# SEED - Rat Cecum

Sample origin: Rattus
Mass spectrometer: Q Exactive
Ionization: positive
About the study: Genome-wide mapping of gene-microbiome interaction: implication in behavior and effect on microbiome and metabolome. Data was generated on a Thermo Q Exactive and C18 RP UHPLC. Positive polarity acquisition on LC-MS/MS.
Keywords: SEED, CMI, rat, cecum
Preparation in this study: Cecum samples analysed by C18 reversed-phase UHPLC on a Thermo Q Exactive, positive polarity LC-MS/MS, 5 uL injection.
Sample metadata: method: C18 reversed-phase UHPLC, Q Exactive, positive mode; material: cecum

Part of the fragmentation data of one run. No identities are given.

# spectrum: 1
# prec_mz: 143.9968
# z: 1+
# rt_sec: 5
mass/charge & Abundance \\
84.9598 & 1.00 \\
122.0192 & 0.39 \\
120.0235 & 0.32 \\
102.9702 & 0.16 \\
97.0076 & 0.11 \\
121.9661 & 0.11 \\
120.9809 & 0.06 \\
102.9478 & 0.03 \\
//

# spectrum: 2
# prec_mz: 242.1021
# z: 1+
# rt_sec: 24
mass/charge & Abundance \\
224.0912 & 1.00 \\
242.1006 & 0.65 \\
124.0392 & 0.19 \\
162.0912 & 0.16 \\
101.0597 & 0.15 \\
206.0799 & 0.15 \\
84.0808 & 0.12 \\
134.0962 & 0.09 \\
55.0546 & 0.09 \\
126.0547 & 0.08 \\
225.0935 & 0.07 \\
164.0702 & 0.07 \\
152.0703 & 0.06 \\
70.0653 & 0.06 \\
//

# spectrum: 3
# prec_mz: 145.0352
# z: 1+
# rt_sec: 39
mass/charge & Abundance \\
122.0192 & 1.00 \\
103.0543 & 0.21 \\
121.9661 & 0.16 \\
84.9599 & 0.15 \\
97.0077 & 0.09 \\
102.9702 & 0.03 \\
//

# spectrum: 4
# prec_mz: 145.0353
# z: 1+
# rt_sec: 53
mass/charge & Abundance \\
122.0192 & 1.00 \\
121.9662 & 0.24 \\
118.0651 & 0.23 \\
84.9599 & 0.14 \\
97.0077 & 0.10 \\
//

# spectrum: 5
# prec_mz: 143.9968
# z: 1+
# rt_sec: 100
mass/charge & Abundance \\
84.9598 & 1.00 \\
122.0192 & 0.51 \\
120.0236 & 0.44 \\
102.9701 & 0.17 \\
121.9661 & 0.14 \\
97.0077 & 0.13 \\
120.9808 & 0.06 \\
102.0128 & 0.05 \\
//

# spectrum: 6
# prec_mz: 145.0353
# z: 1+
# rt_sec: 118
mass/charge & Abundance \\
122.0192 & 1.00 \\
121.9661 & 0.33 \\
84.9597 & 0.17 \\
97.0075 & 0.08 \\
62.9295 & 0.06 \\
//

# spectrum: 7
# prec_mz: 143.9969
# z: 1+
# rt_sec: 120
mass/charge & Abundance \\
84.9598 & 1.00 \\
122.0192 & 0.56 \\
120.0235 & 0.52 \\
121.9662 & 0.22 \\
102.9702 & 0.17 \\
97.0076 & 0.16 \\
102.0131 & 0.06 \\
120.9804 & 0.06 \\
62.9296 & 0.05 \\
78.9973 & 0.05 \\
//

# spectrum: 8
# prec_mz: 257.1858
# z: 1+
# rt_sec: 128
mass/charge & Abundance \\
257.1858 & 1.00 \\
140.0683 & 0.35 \\
197.8035 & 0.04 \\
//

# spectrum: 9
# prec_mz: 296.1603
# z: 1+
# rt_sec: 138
mass/charge & Abundance \\
296.1605 & 1.00 \\
162.1025 & 0.20 \\
232.9277 & 0.16 \\
250.9397 & 0.06 \\
89.9899 & 0.04 \\
56.0765 & 0.04 \\
81.9273 & 0.03 \\
//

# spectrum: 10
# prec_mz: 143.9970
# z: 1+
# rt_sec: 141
mass/charge & Abundance \\
84.9598 & 1.00 \\
122.0193 & 0.67 \\
120.0236 & 0.51 \\
121.9661 & 0.36 \\
97.0077 & 0.22 \\
102.9703 & 0.17 \\
120.9809 & 0.07 \\
78.9975 & 0.06 \\
62.9295 & 0.06 \\
102.0133 & 0.05 \\
103.9555 & 0.03 \\
//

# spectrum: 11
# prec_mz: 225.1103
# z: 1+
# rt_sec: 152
mass/charge & Abundance \\
225.1092 & 1.00 \\
126.0552 & 0.12 \\
101.0596 & 0.07 \\
212.9281 & 0.06 \\
150.8653 & 0.06 \\
76.0451 & 0.05 \\
100.9684 & 0.05 \\
//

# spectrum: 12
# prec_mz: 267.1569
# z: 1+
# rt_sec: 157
mass/charge & Abundance \\
267.1556 & 1.00 \\
224.1277 & 0.09 \\
137.9522 & 0.09 \\
134.1514 & 0.07 \\
153.1087 & 0.06 \\
198.8123 & 0.06 \\
84.0810 & 0.06 \\
//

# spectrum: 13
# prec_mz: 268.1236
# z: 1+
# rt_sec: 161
mass/charge & Abundance \\
268.1236 & 1.00 \\
157.0612 & 0.05 \\
197.1181 & 0.04 \\
179.1073 & 0.03 \\
135.0813 & 0.03 \\
149.0955 & 0.02 \\
80.9735 & 0.02 \\
//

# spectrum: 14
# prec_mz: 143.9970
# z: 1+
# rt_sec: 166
mass/charge & Abundance \\
84.9598 & 1.00 \\
122.0192 & 0.85 \\
120.0235 & 0.70 \\
121.9661 & 0.53 \\
97.0076 & 0.25 \\
102.9703 & 0.15 \\
62.9295 & 0.10 \\
103.9556 & 0.08 \\
78.9972 & 0.06 \\
102.0131 & 0.03 \\
//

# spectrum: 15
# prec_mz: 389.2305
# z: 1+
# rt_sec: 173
mass/charge & Abundance \\
389.2313 & 1.00 \\
84.0809 & 0.10 \\
129.1100 & 0.07 \\
108.0617 & 0.06 \\
56.0597 & 0.05 \\
//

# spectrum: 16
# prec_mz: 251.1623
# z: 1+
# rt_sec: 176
mass/charge & Abundance \\
251.1609 & 1.00 \\
150.1280 & 0.22 \\
139.0464 & 0.04 \\
130.0477 & 0.04 \\
145.1022 & 0.04 \\
//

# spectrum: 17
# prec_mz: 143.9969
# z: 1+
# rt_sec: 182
mass/charge & Abundance \\
84.9598 & 1.00 \\
122.0192 & 0.87 \\
120.0235 & 0.82 \\
121.9661 & 0.76 \\
97.0077 & 0.23 \\
102.9702 & 0.17 \\
103.0541 & 0.15 \\
62.9295 & 0.11 \\
103.9555 & 0.08 \\
78.9973 & 0.04 \\
102.0130 & 0.03 \\
//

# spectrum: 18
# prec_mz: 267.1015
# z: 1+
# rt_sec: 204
mass/charge & Abundance \\
267.0990 & 1.00 \\
249.0914 & 0.77 \\
225.0911 & 0.39 \\
221.0968 & 0.38 \\
107.0491 & 0.34 \\
207.0799 & 0.11 \\
249.1459 & 0.08 \\
210.0666 & 0.08 \\
239.1070 & 0.07 \\
123.9812 & 0.06 \\
93.0714 & 0.06 \\
89.0655 & 0.05 \\
//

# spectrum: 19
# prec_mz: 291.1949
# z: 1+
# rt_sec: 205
mass/charge & Abundance \\
291.1931 & 1.00 \\
149.0963 & 0.27 \\
135.0805 & 0.14 \\
81.0699 & 0.12 \\
273.1825 & 0.12 \\
93.0698 & 0.12 \\
121.0650 & 0.09 \\
147.0802 & 0.08 \\
57.0341 & 0.07 \\
95.0860 & 0.07 \\
79.0543 & 0.06 \\
//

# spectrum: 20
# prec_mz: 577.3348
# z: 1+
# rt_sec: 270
mass/charge & Abundance \\
577.3345 & 1.00 \\
431.2739 & 0.11 \\
381.3586 & 0.07 \\
145.0588 & 0.07 \\
204.0068 & 0.06 \\
197.8496 & 0.06 \\
429.4809 & 0.06 \\
423.8163 & 0.06 \\
51.9464 & 0.05 \\
54.0670 & 0.05 \\
//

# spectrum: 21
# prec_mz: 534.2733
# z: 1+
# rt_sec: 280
mass/charge & Abundance \\
465.2520 & 1.00 \\
447.2418 & 0.46 \\
466.2541 & 0.18 \\
429.2293 & 0.10 \\
448.2506 & 0.08 \\
511.2581 & 0.06 \\
493.2488 & 0.06 \\
411.2236 & 0.05 \\
529.3411 & 0.04 \\
105.0346 & 0.04 \\
60.0586 & 0.03 \\
//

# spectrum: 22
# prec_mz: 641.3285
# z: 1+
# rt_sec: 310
mass/charge & Abundance \\
224.0659 & 1.00 \\
337.1484 & 0.69 \\
212.0660 & 0.34 \\
315.1674 & 0.22 \\
323.3612 & 0.07 \\
377.8249 & 0.05 \\
253.2468 & 0.05 \\
99.9532 & 0.05 \\
104.0744 & 0.04 \\
//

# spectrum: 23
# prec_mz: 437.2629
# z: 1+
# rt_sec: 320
mass/charge & Abundance \\
437.2612 & 1.00 \\
145.1013 & 0.06 \\
159.1174 & 0.05 \\
173.1323 & 0.05 \\
187.1483 & 0.04 \\
121.1017 & 0.04 \\
107.0855 & 0.04 \\
185.1330 & 0.03 \\
253.1949 & 0.03 \\
95.0854 & 0.03 \\
81.0704 & 0.03 \\
210.2678 & 0.03 \\
419.9349 & 0.02 \\
52.9627 & 0.02 \\
//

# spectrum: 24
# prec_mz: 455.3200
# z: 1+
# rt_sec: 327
mass/charge & Abundance \\
414.2693 & 1.00 \\
413.2662 & 0.67 \\
455.3149 & 0.18 \\
415.2762 & 0.12 \\
107.0857 & 0.04 \\
173.1331 & 0.04 \\
191.1430 & 0.04 \\
187.1473 & 0.04 \\
121.1015 & 0.04 \\
175.1480 & 0.03 \\
95.0858 & 0.03 \\
149.1334 & 0.03 \\
//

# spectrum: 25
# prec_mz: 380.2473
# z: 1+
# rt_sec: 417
mass/charge & Abundance \\
339.2214 & 1.00 \\
321.2102 & 0.51 \\
357.2305 & 0.43 \\
340.2244 & 0.08 \\
215.8922 & 0.06 \\
162.9619 & 0.06 \\
283.0706 & 0.06 \\
199.8109 & 0.06 \\
70.9592 & 0.05 \\
64.0379 & 0.05 \\
//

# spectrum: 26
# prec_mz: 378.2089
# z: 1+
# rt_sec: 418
mass/charge & Abundance \\
337.1817 & 1.00 \\
355.1929 & 0.42 \\
335.1661 & 0.33 \\
338.1849 & 0.19 \\
356.1989 & 0.06 \\
378.2063 & 0.05 \\
97.0473 & 0.04 \\
193.9932 & 0.04 \\
54.9647 & 0.03 \\
//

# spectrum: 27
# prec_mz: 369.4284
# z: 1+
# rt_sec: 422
mass/charge & Abundance \\
369.4279 & 1.00 \\
60.0813 & 0.12 \\
103.8793 & 0.02 \\
//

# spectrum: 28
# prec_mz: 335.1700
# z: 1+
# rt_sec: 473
mass/charge & Abundance \\
335.1658 & 1.00 \\
333.1510 & 0.32 \\
72.9375 & 0.09 \\
237.0590 & 0.09 \\
331.1376 & 0.07 \\
192.0961 & 0.07 \\
297.1504 & 0.07 \\
144.8619 & 0.06 \\
71.0519 & 0.06 \\
50.9125 & 0.05 \\
//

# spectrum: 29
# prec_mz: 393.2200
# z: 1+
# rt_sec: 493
mass/charge & Abundance \\
329.1770 & 1.00 \\
347.1872 & 0.29 \\
309.1502 & 0.24 \\
311.1674 & 0.13 \\
327.1635 & 0.13 \\
330.1813 & 0.13 \\
307.1360 & 0.05 \\
//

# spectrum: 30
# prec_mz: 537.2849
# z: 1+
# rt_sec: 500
mass/charge & Abundance \\
537.2847 & 1.00 \\
282.2784 & 0.80 \\
281.2950 & 0.29 \\
437.2692 & 0.09 \\
244.1008 & 0.08 \\
//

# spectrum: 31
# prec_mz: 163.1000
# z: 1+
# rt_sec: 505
mass/charge & Abundance \\
163.0976 & 1.00 \\
113.9637 & 0.60 \\
131.9744 & 0.23 \\
72.9372 & 0.19 \\
123.0793 & 0.09 \\
122.0709 & 0.07 \\
90.9475 & 0.07 \\
136.0874 & 0.03 \\
147.0912 & 0.03 \\
107.0854 & 0.03 \\
121.9566 & 0.02 \\
89.9399 & 0.02 \\
//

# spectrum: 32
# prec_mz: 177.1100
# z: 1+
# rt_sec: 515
mass/charge & Abundance \\
177.1139 & 1.00 \\
119.0489 & 0.14 \\
153.9371 & 0.14 \\
136.0868 & 0.13 \\
135.0915 & 0.10 \\
88.0215 & 0.07 \\
139.8484 & 0.06 \\
58.0656 & 0.06 \\
135.9267 & 0.06 \\
120.8562 & 0.05 \\
134.0721 & 0.05 \\
148.9662 & 0.05 \\
102.9823 & 0.05 \\
66.0289 & 0.05 \\
//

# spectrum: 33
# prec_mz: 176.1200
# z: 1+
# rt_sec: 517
mass/charge & Abundance \\
176.1181 & 1.00 \\
153.9378 & 0.17 \\
135.0441 & 0.09 \\
136.0875 & 0.09 \\
135.0929 & 0.06 \\
134.0719 & 0.05 \\
148.0872 & 0.05 \\
131.1741 & 0.04 \\
121.1001 & 0.04 \\
106.1090 & 0.04 \\
104.1429 & 0.04 \\
85.9405 & 0.04 \\
53.9750 & 0.03 \\
//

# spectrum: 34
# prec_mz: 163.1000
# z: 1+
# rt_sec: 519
mass/charge & Abundance \\
163.0977 & 1.00 \\
113.9637 & 0.52 \\
131.9743 & 0.18 \\
72.9374 & 0.14 \\
122.0710 & 0.10 \\
123.0791 & 0.03 \\
140.9728 & 0.03 \\
123.0916 & 0.03 \\
136.0863 & 0.02 \\
147.0918 & 0.02 \\
135.0913 & 0.02 \\
71.9296 & 0.02 \\
90.9477 & 0.02 \\
108.9582 & 0.02 \\
//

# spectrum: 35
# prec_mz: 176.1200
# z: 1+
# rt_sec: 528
mass/charge & Abundance \\
176.1179 & 1.00 \\
153.9373 & 0.09 \\
136.0863 & 0.07 \\
135.0438 & 0.07 \\
135.0555 & 0.04 \\
//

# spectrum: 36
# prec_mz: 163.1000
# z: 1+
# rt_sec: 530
mass/charge & Abundance \\
163.0977 & 1.00 \\
113.9636 & 0.44 \\
131.9743 & 0.20 \\
72.9374 & 0.17 \\
122.0711 & 0.11 \\
105.0335 & 0.06 \\
90.9477 & 0.06 \\
123.0793 & 0.02 \\
136.0859 & 0.02 \\
135.0916 & 0.02 \\
140.0820 & 0.02 \\
123.0921 & 0.02 \\
121.0759 & 0.01 \\
71.9362 & 0.01 \\
//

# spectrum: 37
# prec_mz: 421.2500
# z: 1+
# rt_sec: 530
mass/charge & Abundance \\
357.2088 & 1.00 \\
375.2217 & 0.33 \\
355.1947 & 0.16 \\
337.1830 & 0.15 \\
335.1680 & 0.15 \\
339.2001 & 0.15 \\
276.9091 & 0.08 \\
215.0581 & 0.08 \\
261.2488 & 0.07 \\
//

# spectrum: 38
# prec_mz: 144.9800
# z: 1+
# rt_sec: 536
mass/charge & Abundance \\
121.9661 & 1.00 \\
62.9294 & 0.18 \\
103.9556 & 0.13 \\
144.9823 & 0.04 \\
//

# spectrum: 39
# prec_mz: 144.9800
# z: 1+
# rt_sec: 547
mass/charge & Abundance \\
121.9661 & 1.00 \\
62.9294 & 0.19 \\
103.9555 & 0.12 \\
144.9822 & 0.04 \\
//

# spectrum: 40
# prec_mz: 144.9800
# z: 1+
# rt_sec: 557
mass/charge & Abundance \\
121.9661 & 1.00 \\
62.9294 & 0.18 \\
103.9555 & 0.13 \\
144.9822 & 0.04 \\
//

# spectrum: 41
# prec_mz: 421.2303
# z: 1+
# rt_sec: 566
mass/charge & Abundance \\
253.0420 & 1.00 \\
309.1032 & 0.49 \\
57.0703 & 0.40 \\
365.1664 & 0.06 \\
238.8530 & 0.05 \\
412.9258 & 0.05 \\
275.3437 & 0.05 \\
190.0090 & 0.04 \\
103.8741 & 0.04 \\
55.9400 & 0.03 \\
//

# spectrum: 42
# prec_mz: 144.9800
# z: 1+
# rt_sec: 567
mass/charge & Abundance \\
121.9661 & 1.00 \\
62.9294 & 0.19 \\
103.9556 & 0.13 \\
144.9822 & 0.05 \\
//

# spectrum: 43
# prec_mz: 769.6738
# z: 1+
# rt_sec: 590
mass/charge & Abundance \\
229.0013 & 1.00 \\
214.9856 & 0.42 \\
247.0119 & 0.13 \\
213.0070 & 0.12 \\
197.0116 & 0.12 \\
717.5934 & 0.07 \\
195.2083 & 0.07 \\
416.9554 & 0.06 \\
250.9540 & 0.06 \\
74.0630 & 0.05 \\
//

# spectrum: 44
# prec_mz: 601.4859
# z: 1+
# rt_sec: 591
mass/charge & Abundance \\
229.0015 & 1.00 \\
214.9853 & 0.41 \\
213.0062 & 0.25 \\
232.9960 & 0.17 \\
230.9806 & 0.15 \\
197.0121 & 0.14 \\
247.0125 & 0.14 \\
601.4873 & 0.07 \\
198.9909 & 0.07 \\
248.9912 & 0.06 \\
281.1041 & 0.05 \\
230.0017 & 0.05 \\
267.0901 & 0.04 \\
360.8234 & 0.04 \\
//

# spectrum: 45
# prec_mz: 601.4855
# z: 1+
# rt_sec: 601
mass/charge & Abundance \\
229.0013 & 1.00 \\
214.9860 & 0.42 \\
213.0065 & 0.26 \\
247.0120 & 0.26 \\
601.4863 & 0.22 \\
198.9908 & 0.10 \\
232.9967 & 0.09 \\
248.9912 & 0.08 \\
169.1286 & 0.07 \\
297.0995 & 0.07 \\
173.0410 & 0.06 \\
495.0910 & 0.06 \\
289.3313 & 0.06 \\
59.9926 & 0.06 \\
//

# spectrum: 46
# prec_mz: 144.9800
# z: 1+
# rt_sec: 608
mass/charge & Abundance \\
121.9661 & 1.00 \\
62.9294 & 0.18 \\
103.9555 & 0.13 \\
144.9827 & 0.06 \\
//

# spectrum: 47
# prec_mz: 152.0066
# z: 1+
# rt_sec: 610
mass/charge & Abundance \\
88.0043 & 1.00 \\
97.0096 & 0.55 \\
115.9639 & 0.19 \\
78.9990 & 0.17 \\
140.8758 & 0.12 \\
69.9997 & 0.12 \\
68.0499 & 0.11 \\
62.0095 & 0.09 \\
//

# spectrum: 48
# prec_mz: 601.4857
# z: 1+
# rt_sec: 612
mass/charge & Abundance \\
229.0015 & 1.00 \\
214.9857 & 0.49 \\
247.0119 & 0.28 \\
213.0063 & 0.22 \\
197.0114 & 0.17 \\
230.0033 & 0.08 \\
601.4840 & 0.08 \\
230.9817 & 0.07 \\
232.9965 & 0.07 \\
198.9904 & 0.06 \\
267.0892 & 0.05 \\
175.8651 & 0.04 \\
203.0698 & 0.04 \\
//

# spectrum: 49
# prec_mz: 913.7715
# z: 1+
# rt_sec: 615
mass/charge & Abundance \\
254.9627 & 1.00 \\
254.9993 & 0.66 \\
240.9826 & 0.62 \\
268.9781 & 0.46 \\
256.9780 & 0.40 \\
270.9940 & 0.30 \\
325.0771 & 0.26 \\
274.9886 & 0.16 \\
272.9732 & 0.12 \\
409.1754 & 0.11 \\
339.0929 & 0.10 \\
387.1866 & 0.09 \\
255.9633 & 0.08 \\
245.1364 & 0.08 \\
//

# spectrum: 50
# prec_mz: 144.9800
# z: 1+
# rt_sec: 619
mass/charge & Abundance \\
121.9661 & 1.00 \\
62.9294 & 0.17 \\
103.9555 & 0.15 \\
120.9647 & 0.04 \\
144.9820 & 0.03 \\
//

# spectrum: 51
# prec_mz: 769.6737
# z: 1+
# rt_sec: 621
mass/charge & Abundance \\
229.0011 & 1.00 \\
214.9854 & 0.53 \\
232.9969 & 0.22 \\
247.0121 & 0.12 \\
213.0069 & 0.11 \\
123.1548 & 0.08 \\
230.0022 & 0.08 \\
248.9928 & 0.08 \\
389.0297 & 0.08 \\
531.3638 & 0.07 \\
88.9571 & 0.06 \\
427.0780 & 0.06 \\
198.9900 & 0.06 \\
312.2689 & 0.06 \\
//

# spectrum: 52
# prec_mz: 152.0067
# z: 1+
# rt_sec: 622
mass/charge & Abundance \\
88.0044 & 1.00 \\
97.0096 & 0.43 \\
115.9640 & 0.33 \\
133.9737 & 0.27 \\
100.0143 & 0.26 \\
135.0554 & 0.25 \\
149.0329 & 0.23 \\
137.9090 & 0.19 \\
58.9304 & 0.17 \\
//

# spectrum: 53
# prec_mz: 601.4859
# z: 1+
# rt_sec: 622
mass/charge & Abundance \\
229.0016 & 1.00 \\
214.9857 & 0.44 \\
213.0061 & 0.24 \\
247.0124 & 0.21 \\
197.0114 & 0.17 \\
232.9962 & 0.15 \\
230.0012 & 0.08 \\
267.0894 & 0.07 \\
230.9810 & 0.06 \\
198.9913 & 0.06 \\
281.1061 & 0.05 \\
404.9715 & 0.05 \\
303.1752 & 0.04 \\
331.9551 & 0.04 \\
//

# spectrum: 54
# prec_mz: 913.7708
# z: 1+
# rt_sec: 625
mass/charge & Abundance \\
254.9623 & 1.00 \\
254.9989 & 0.67 \\
268.9786 & 0.55 \\
240.9832 & 0.55 \\
256.9780 & 0.42 \\
270.9931 & 0.26 \\
272.9733 & 0.13 \\
325.0781 & 0.11 \\
258.9954 & 0.09 \\
339.0952 & 0.08 \\
402.1973 & 0.07 \\
871.9484 & 0.07 \\
164.9541 & 0.07 \\
136.9159 & 0.07 \\
//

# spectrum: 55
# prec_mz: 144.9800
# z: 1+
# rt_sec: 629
mass/charge & Abundance \\
121.9660 & 1.00 \\
62.9294 & 0.19 \\
103.9555 & 0.12 \\
//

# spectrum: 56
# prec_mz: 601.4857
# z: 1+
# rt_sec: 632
mass/charge & Abundance \\
229.0014 & 1.00 \\
214.9853 & 0.44 \\
247.0115 & 0.29 \\
213.0068 & 0.20 \\
601.4877 & 0.16 \\
281.1035 & 0.07 \\
197.0119 & 0.07 \\
229.9989 & 0.06 \\
230.9802 & 0.06 \\
232.9966 & 0.06 \\
186.1724 & 0.05 \\
160.8617 & 0.05 \\
109.1495 & 0.04 \\
110.8873 & 0.04 \\
//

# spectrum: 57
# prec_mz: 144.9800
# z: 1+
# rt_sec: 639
mass/charge & Abundance \\
121.9661 & 1.00 \\
62.9295 & 0.17 \\
103.9555 & 0.11 \\
144.9822 & 0.05 \\
//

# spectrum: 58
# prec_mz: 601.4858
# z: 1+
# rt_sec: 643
mass/charge & Abundance \\
229.0016 & 1.00 \\
214.9851 & 0.35 \\
213.0070 & 0.23 \\
247.0116 & 0.21 \\
232.9964 & 0.16 \\
601.4817 & 0.09 \\
230.0022 & 0.07 \\
198.9906 & 0.07 \\
248.9907 & 0.06 \\
267.0910 & 0.05 \\
230.9815 & 0.05 \\
438.9291 & 0.05 \\
324.9752 & 0.04 \\
212.9879 & 0.04 \\
//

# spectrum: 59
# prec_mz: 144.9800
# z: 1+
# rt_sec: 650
mass/charge & Abundance \\
121.9661 & 1.00 \\
62.9294 & 0.19 \\
103.9556 & 0.15 \\
144.9820 & 0.05 \\
//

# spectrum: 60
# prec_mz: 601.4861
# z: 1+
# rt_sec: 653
mass/charge & Abundance \\
229.0014 & 1.00 \\
214.9858 & 0.35 \\
213.0068 & 0.26 \\
601.4890 & 0.11 \\
247.0124 & 0.10 \\
232.9978 & 0.10 \\
197.0118 & 0.10 \\
590.9559 & 0.06 \\
198.9900 & 0.05 \\
160.1860 & 0.05 \\
194.1448 & 0.05 \\
//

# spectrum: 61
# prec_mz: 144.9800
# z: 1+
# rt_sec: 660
mass/charge & Abundance \\
121.9662 & 1.00 \\
62.9295 & 0.19 \\
103.9557 & 0.16 \\
//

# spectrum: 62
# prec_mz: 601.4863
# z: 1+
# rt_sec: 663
mass/charge & Abundance \\
229.0016 & 1.00 \\
214.9864 & 0.46 \\
213.0077 & 0.39 \\
601.4865 & 0.24 \\
232.9977 & 0.13 \\
197.0113 & 0.12 \\
247.0131 & 0.12 \\
281.1056 & 0.09 \\
267.0918 & 0.09 \\
330.7147 & 0.07 \\
327.9847 & 0.07 \\
439.0086 & 0.07 \\
446.9589 & 0.06 \\
//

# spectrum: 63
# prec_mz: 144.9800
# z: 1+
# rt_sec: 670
mass/charge & Abundance \\
121.9662 & 1.00 \\
62.9295 & 0.18 \\
103.9556 & 0.11 \\
144.9822 & 0.04 \\
//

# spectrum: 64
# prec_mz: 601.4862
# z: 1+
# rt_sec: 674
mass/charge & Abundance \\
229.0017 & 1.00 \\
214.9857 & 0.34 \\
232.9965 & 0.12 \\
247.0120 & 0.10 \\
248.9911 & 0.08 \\
281.1051 & 0.07 \\
533.7451 & 0.07 \\
197.0104 & 0.07 \\
159.0266 & 0.06 \\
299.0775 & 0.06 \\
188.8366 & 0.06 \\
67.0149 & 0.05 \\
56.9598 & 0.04 \\
//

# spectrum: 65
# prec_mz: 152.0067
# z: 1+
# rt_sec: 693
mass/charge & Abundance \\
88.0043 & 1.00 \\
97.0098 & 0.84 \\
//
